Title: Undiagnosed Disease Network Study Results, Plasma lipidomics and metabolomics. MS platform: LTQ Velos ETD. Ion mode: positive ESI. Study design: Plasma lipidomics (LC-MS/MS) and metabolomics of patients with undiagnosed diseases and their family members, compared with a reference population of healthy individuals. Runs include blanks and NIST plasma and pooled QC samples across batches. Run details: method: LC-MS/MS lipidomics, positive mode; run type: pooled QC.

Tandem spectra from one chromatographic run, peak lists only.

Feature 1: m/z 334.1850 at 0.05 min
97.0593	32
99.0792	22
101.0493	35
111.0851	15
113.0854	25
115.0406	21
123.1548	13
157.1233	12
169.0534	34
171.1156	20
204.1482	13
299.2235	21
316.2242	36
317.1867	100

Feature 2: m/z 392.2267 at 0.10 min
97.1025	14
99.0284	24
113.0838	25
115.0397	10
123.1139	10
149.0011	11
157.0950	24
169.1458	11
171.1509	10
341.2614	11
356.0883	10
357.1967	38
374.2884	64
375.1512	100

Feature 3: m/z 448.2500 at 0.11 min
99.0515	16
111.0673	11
115.1473	15
123.0767	13
141.1686	11
157.0877	13
169.1556	27
187.0859	10
318.3228	33
371.1693	13
385.3348	11
413.2211	34
430.3557	29
431.2472	100

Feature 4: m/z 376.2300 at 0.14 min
97.0595	11
99.0087	40
113.0023	11
115.0969	5
123.1558	6
157.0303	48
169.1096	8
171.1777	6
246.1877	7
299.1968	7
316.3448	7
341.1610	44
358.3462	22
359.1433	100

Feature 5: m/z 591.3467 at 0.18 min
405.1722	16
461.2989	59
471.3653	30
493.1559	38
503.4156	25
515.3879	21
517.2009	20
531.2748	33
533.3332	25
547.4152	22
556.3383	45
572.7461	29
573.4506	100
574.3753	47

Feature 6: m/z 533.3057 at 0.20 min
343.2375	19
403.2981	27
435.1365	22
445.2381	26
473.5065	30
475.3302	20
489.3677	15
498.2955	37
515.2454	92
516.3716	73
521.7756	32
524.8054	100
525.4818	18
527.5855	16

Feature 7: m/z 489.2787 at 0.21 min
227.1808	11
269.1359	12
359.2621	12
369.2951	16
391.0603	19
401.2769	19
429.3539	13
431.3517	22
445.3504	12
453.3156	20
454.2721	23
471.2281	100
472.3374	90
480.8155	67

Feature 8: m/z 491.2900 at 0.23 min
329.1802	8
361.3264	15
371.3762	11
391.2845	12
393.1040	14
403.2968	16
429.2551	11
431.3177	24
433.2724	11
445.3166	12
455.3680	8
456.3163	17
473.2652	100
474.2416	59

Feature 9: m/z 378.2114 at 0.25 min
99.0342	64
113.0994	39
115.1073	56
123.0810	25
137.0694	12
141.1720	16
157.0542	45
159.0826	9
248.2346	31
318.3308	12
334.2514	9
343.2717	24
360.3469	65
361.2486	100

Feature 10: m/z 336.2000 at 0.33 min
101.0848	10
111.1183	13
115.1564	8
123.1003	9
137.1528	10
138.1170	7
222.2063	9
248.2643	9
276.3060	14
278.3343	12
300.1376	10
301.1508	8
318.2198	100
319.1544	41

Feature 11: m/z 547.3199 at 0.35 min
414.9015	11
417.3192	47
449.1420	18
459.4117	18
471.3429	17
487.3166	30
489.2934	19
503.4026	14
511.3091	11
512.4108	23
528.5511	35
529.4252	100
530.4028	56
538.7278	11

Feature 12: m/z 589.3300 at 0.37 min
253.1123	21
345.1317	17
401.2443	22
459.2925	46
491.1980	44
501.3316	38
513.4487	19
515.2006	18
529.4662	35
531.2574	27
553.5872	18
554.4725	35
571.2362	100
572.2536	66

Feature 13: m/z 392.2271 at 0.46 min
97.0459	19
99.0475	33
113.0507	33
115.1415	16
123.1023	11
127.0180	13
148.9415	11
157.1771	29
329.1913	17
332.3901	14
341.2639	14
357.1623	34
374.2283	59
375.1557	100

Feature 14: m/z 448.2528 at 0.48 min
97.0463	14
99.0165	13
109.0232	13
113.0977	14
115.1216	18
123.0694	14
156.9953	12
169.0522	24
204.1330	13
318.1620	37
371.1067	13
413.1220	29
430.2867	23
431.1845	100

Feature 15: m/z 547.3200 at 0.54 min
123.0149	16
374.2407	15
417.3243	44
449.0628	32
459.3246	19
471.3426	14
487.3016	35
489.3758	24
503.3203	17
512.3367	39
528.7359	66
529.4246	100
530.4210	79
538.7890	20

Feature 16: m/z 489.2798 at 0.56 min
285.1477	10
359.2394	17
369.2336	17
391.0558	10
401.1656	17
415.2743	9
429.2297	16
431.0894	24
445.2140	20
447.2049	9
454.2375	25
471.2231	100
472.1926	97
480.8129	90

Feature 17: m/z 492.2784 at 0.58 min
111.0246	21
113.0144	36
115.0388	32
123.1278	41
157.1157	35
169.2047	18
287.1698	20
362.2668	77
404.2867	23
415.2139	32
432.2323	61
457.2692	67
473.8749	39
475.3166	100

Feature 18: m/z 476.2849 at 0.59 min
113.1176	6
123.0254	6
346.3932	9
347.2205	12
357.1744	5
363.1698	6
377.2719	8
379.0625	9
389.2053	9
417.1189	15
419.2114	16
442.3453	15
459.2364	100
460.2364	68

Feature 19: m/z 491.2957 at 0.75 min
111.0814	9
113.1142	12
115.1222	8
123.1132	19
127.0439	10
155.1754	8
157.0686	17
345.3165	8
362.3035	29
404.1639	8
432.3936	22
457.3193	30
474.2786	100
475.2187	68

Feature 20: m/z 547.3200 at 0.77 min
361.2256	10
417.2078	51
427.1523	12
433.2720	10
449.1516	23
459.2798	15
487.2357	19
489.3419	13
503.4093	11
511.4301	16
512.3774	33
528.6827	39
529.3901	100
530.3540	65

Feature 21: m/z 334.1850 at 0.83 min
97.0833	34
99.0536	18
101.1221	18
115.0609	23
123.0700	23
149.0732	15
157.0820	21
167.0768	21
169.1782	24
171.1330	26
215.1565	18
299.1907	17
316.2256	48
317.1102	100

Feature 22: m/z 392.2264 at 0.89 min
97.0307	22
99.0632	27
111.0873	17
113.0634	32
115.1265	13
123.1000	16
125.1470	9
157.1499	30
171.0402	9
329.1300	16
341.1950	9
357.0988	57
374.2987	61
375.1693	100

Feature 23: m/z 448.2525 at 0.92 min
97.1248	13
99.1093	13
109.0564	12
113.0856	13
115.0779	17
123.0683	11
141.0101	9
157.1393	10
169.0908	23
318.1292	29
371.1548	10
413.2306	26
430.1677	25
431.1926	100

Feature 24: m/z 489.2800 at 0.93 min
283.1373	8
359.1195	14
368.9869	9
391.0593	19
401.1995	13
412.1127	8
429.1613	16
443.2774	16
445.2827	13
454.2538	21
471.2198	100
472.2149	65
480.8153	63
481.4264	8

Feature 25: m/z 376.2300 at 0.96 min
97.0290	17
99.0584	44
101.1154	7
111.0470	10
113.0562	10
115.1319	9
123.0364	8
157.0417	66
169.1572	11
299.1502	11
313.2110	7
316.2704	7
341.1328	50
359.2383	100

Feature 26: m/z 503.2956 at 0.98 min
264.2575	32
265.1853	22
269.1589	12
313.1363	17
371.2276	12
373.2626	14
404.9541	45
415.2544	27
443.1957	21
445.2696	23
467.4370	19
468.1998	20
485.3344	100
486.3115	89

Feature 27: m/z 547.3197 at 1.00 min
359.1103	13
415.2052	17
417.1883	46
427.0279	14
449.1378	21
459.3817	16
471.2257	12
487.1952	20
489.3767	17
503.3660	12
512.3630	16
528.6069	39
529.4100	100
530.2733	52

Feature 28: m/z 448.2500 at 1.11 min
97.1132	16
99.0357	18
109.0365	11
111.1340	10
113.1223	15
115.0421	21
157.0949	16
169.0915	28
186.9877	13
318.1947	36
371.1575	17
413.2130	34
430.3683	30
431.2382	100

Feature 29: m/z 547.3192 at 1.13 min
255.1853	11
414.9061	11
417.2311	69
427.1982	26
449.2100	29
459.3879	19
487.3933	25
489.1627	35
503.3538	10
511.3584	18
512.2864	24
528.6175	49
529.4053	100
530.3127	78

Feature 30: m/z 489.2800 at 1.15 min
357.2028	14
359.1410	24
369.1581	24
391.1601	19
401.2742	18
412.2069	16
415.3063	19
429.2616	27
431.2874	26
443.3690	15
454.2750	28
471.2419	100
472.3143	97
480.8970	80

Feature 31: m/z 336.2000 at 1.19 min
101.1276	7
111.0533	10
113.0740	11
123.1637	6
163.9362	7
218.1312	6
222.2057	8
248.2355	6
276.1656	6
278.1978	6
300.1799	6
301.2473	6
318.1650	100
319.0814	45

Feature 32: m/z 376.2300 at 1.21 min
97.0445	11
99.0450	37
111.1039	6
113.0993	8
115.0857	6
123.1438	8
141.1061	6
157.1254	49
169.1555	8
299.1293	8
316.1999	5
341.2206	32
358.3748	25
359.1918	100

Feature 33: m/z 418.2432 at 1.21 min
99.0438	60
104.0467	35
113.1149	39
123.0802	100
151.1381	39
224.1054	33
273.0491	39
377.2417	37
401.2288	36
401.2857	41
403.6583	35

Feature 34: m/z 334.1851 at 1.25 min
97.1126	27
101.1381	34
109.0986	16
113.0600	18
115.1454	23
131.1200	16
141.0894	15
157.0901	15
167.1328	22
169.1443	21
171.0487	19
187.1233	11
316.1835	44
317.1529	100

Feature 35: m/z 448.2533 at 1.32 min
97.1328	11
99.1260	12
111.1137	8
113.0283	13
115.0934	14
123.1014	17
156.9805	13
169.0829	25
204.1527	10
318.2651	31
371.2705	9
413.1178	31
430.2299	23
431.1716	100

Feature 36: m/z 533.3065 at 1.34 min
403.2729	35
413.2014	26
419.1239	15
433.1685	19
435.0762	41
459.3679	16
473.2890	31
475.1844	35
498.3449	40
514.4938	17
515.3383	97
516.2672	91
521.9216	19
524.8373	100

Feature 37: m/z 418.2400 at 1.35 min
97.1362	5
99.1016	13
113.0789	7
123.1431	9
155.1868	6
157.0938	12
169.1032	4
341.2173	16
355.2757	6
358.2224	5
373.3013	8
383.2457	29
400.1889	25
401.1795	100

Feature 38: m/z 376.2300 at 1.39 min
97.1290	12
99.0308	37
111.0565	6
113.0190	9
115.0905	7
123.0680	7
141.0291	7
157.0392	51
299.0974	8
313.1620	7
331.0786	7
341.1684	34
357.7008	7
359.1491	100

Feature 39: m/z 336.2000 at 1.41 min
97.1270	8
113.1098	8
115.0653	11
123.1477	8
131.1198	7
179.2165	7
261.1633	8
264.2455	7
276.2675	8
277.2740	7
278.2784	8
301.2559	9
318.2619	100
319.2740	43

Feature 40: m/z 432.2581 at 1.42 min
123.1171	5
313.2140	14
319.1811	8
321.0111	7
322.8831	7
345.3003	8
356.1886	6
373.2892	12
389.2548	9
391.2130	5
397.2305	12
398.2720	11
415.2639	77
416.1906	100

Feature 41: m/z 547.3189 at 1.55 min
137.0828	10
317.2396	13
415.2646	13
417.3404	49
449.0914	19
459.2571	16
473.4347	13
487.2971	21
489.3331	27
511.4688	14
512.3315	28
528.7367	42
529.4094	100
530.3052	75

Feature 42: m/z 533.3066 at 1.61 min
343.2869	10
403.3015	24
413.1415	12
435.0647	11
445.2679	9
473.2622	18
475.3661	18
497.4420	13
498.3268	17
515.3608	51
516.2750	41
521.8156	9
524.7764	59
533.3019	100

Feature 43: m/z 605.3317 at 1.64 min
289.0330	22
415.2676	17
417.3832	21
475.2795	75
507.1708	41
517.3207	37
545.3586	33
547.2540	24
561.3539	16
569.2183	18
570.3459	34
586.7298	84
587.4976	100
588.2982	51

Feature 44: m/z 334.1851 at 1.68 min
97.1114	26
99.1388	16
101.1246	32
109.0999	15
113.0909	25
115.0811	24
149.0599	22
157.1193	42
169.0971	30
171.1499	30
215.2337	15
298.9285	19
316.2691	53
317.2034	100

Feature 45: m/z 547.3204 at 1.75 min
357.2751	17
389.2233	15
417.3381	66
427.2502	17
443.2348	14
449.0404	33
459.1792	26
487.3210	33
489.2820	22
503.2420	20
512.3916	27
528.6529	29
529.4361	100
530.4070	60

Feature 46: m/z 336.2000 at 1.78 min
97.0769	20
101.0363	7
115.1519	13
123.1537	13
163.8754	10
204.1112	8
222.1475	9
248.2620	9
276.2223	15
278.2990	18
290.3411	7
301.2675	9
318.2577	100
319.1786	45

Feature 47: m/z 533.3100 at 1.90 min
343.2527	16
385.2144	15
403.1951	30
419.3126	15
435.1546	16
445.3772	18
473.3462	41
474.8871	17
475.5043	25
498.3255	29
515.3145	100
516.2556	97
524.7621	83
525.4224	17

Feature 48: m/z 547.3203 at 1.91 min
417.2180	47
427.2693	11
449.0559	24
459.2675	17
471.2699	12
487.2293	23
489.2292	28
503.3867	19
511.2718	12
512.2481	33
528.6906	26
529.3943	100
530.2699	79
538.6574	10

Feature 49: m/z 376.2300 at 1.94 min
97.0446	10
99.0178	35
109.0926	5
113.0775	7
115.0485	7
123.1196	7
157.0322	41
169.1218	8
171.1510	6
299.0758	10
341.1545	28
358.0984	20
359.1435	100
376.2323	21

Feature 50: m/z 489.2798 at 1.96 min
327.2216	10
357.2278	14
359.2535	19
369.2604	19
391.0522	17
401.2611	25
429.1105	22
431.2409	16
445.2055	13
454.3701	17
470.2934	10
471.2699	95
472.2286	94
480.8879	100

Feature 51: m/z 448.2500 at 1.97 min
97.0627	15
99.0251	14
109.0179	14
112.9869	16
115.1396	20
123.0488	14
141.0168	10
157.0575	16
169.0181	24
318.1618	46
371.1699	17
413.1823	26
430.2471	33
431.1700	100

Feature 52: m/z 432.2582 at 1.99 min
303.2401	8
319.2262	7
321.0367	7
322.9554	7
334.9304	7
345.1325	10
373.1799	14
375.2744	10
382.1652	10
387.2911	8
389.3136	6
398.2074	10
415.1898	63
416.1972	100

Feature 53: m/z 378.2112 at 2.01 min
97.0992	33
99.0992	64
101.1106	21
109.0912	16
111.1434	24
112.9726	30
115.1301	41
123.1358	28
141.1426	38
157.0901	45
248.1559	36
343.2014	17
360.2567	69
361.2181	100

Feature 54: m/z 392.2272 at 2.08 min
97.1276	13
99.1261	29
111.1379	10
113.0970	26
115.1029	14
149.1683	9
157.1517	28
262.1543	9
329.1964	10
341.2356	15
356.1734	9
357.1375	29
374.2446	44
375.1497	100

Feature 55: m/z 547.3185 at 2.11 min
417.3578	49
427.2767	16
449.1506	28
459.3593	13
487.2174	24
489.3788	23
512.3675	32
515.7085	19
528.7006	45
529.4478	90
530.3386	59
538.8405	100
539.4653	24
541.5051	16

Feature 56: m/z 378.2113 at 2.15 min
99.0750	73
101.1244	38
111.1075	48
113.1460	48
115.1333	64
123.0759	35
141.0800	45
157.1421	59
231.0896	29
248.1397	38
318.1592	35
343.3330	31
360.1955	89
361.1678	100

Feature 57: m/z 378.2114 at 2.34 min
97.0609	22
99.0237	37
101.0713	14
111.0701	15
113.1329	16
115.1310	19
141.0336	14
157.0837	23
248.1649	15
343.1227	16
354.8643	13
360.2763	41
361.1405	43
369.4467	100

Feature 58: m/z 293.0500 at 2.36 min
197.0705	39
215.0746	98
243.0390	18
257.2451	5
261.0224	100
275.0767	86

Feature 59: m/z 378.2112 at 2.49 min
97.1099	58
99.1237	77
101.0540	52
113.1128	54
115.0938	68
123.1120	43
141.1058	38
157.0658	56
248.0988	71
261.1026	38
360.2422	100
361.2498	85
369.2080	64
369.8576	24

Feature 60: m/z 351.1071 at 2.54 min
123.0815	18
193.1595	14
235.1643	10
237.1122	30
249.1999	11
251.1937	16
263.2685	14
291.2090	46
293.1973	42
305.2824	14
309.2836	12
315.3483	11
319.1985	23
333.2286	100
